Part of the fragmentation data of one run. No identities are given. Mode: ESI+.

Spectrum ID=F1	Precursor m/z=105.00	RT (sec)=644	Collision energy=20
# Mass, Int.
88.04, 100

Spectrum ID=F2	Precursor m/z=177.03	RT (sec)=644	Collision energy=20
# Mass, Int.
70.07, 100
113.07, 47
114.06, 8
118.09, 25
159.08, 33

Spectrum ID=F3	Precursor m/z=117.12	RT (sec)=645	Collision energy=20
# Mass, Int.
70.07, 100

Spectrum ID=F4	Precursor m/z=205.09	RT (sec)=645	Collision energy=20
# Mass, Int.
76.04, 23
84.05, 100
85.03, 41
130.06, 45
142.05, 45

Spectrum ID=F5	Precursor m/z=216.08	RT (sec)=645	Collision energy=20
# Mass, Int.
98.98, 100

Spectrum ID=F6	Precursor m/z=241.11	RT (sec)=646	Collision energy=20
# Mass, Int.
134.05, 100

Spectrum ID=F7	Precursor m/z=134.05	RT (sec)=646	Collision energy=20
# Mass, Int.
70.03, 12
74.03, 100
88.04, 44
116.04, 4

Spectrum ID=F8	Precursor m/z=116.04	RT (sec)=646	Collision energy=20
# Mass, Int.
70.07, 100

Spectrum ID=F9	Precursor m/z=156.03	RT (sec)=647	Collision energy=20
# Mass, Int.
110.08, 100

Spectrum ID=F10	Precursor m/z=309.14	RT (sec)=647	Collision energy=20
# Mass, Int.
84.05, 30
97.03, 43
114.06, 22
130.05, 36
142.06, 14
148.07, 17
208.07, 17
226.08, 18
273.11, 42
274.10, 29
276.10, 15
291.12, 16
292.11, 100
293.11, 15

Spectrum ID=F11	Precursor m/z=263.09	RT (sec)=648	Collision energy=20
# Mass, Int.
203.06, 100

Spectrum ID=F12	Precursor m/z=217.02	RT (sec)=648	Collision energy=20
# Mass, Int.
98.98, 100

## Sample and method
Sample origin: Homo sapiens
MS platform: Bruker Impact II QqTOF
This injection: material: serum; method: HILIC; SeQuant ZIC-pHILIC Column; Bruker Impact II QqTOF; clinical group: compensated NAFLD-related cirrhosis; chromatography: HILIC; SeQuant ZIC-pHILIC Column
Dataset: Cirrhosis-related metabolomics study
Repository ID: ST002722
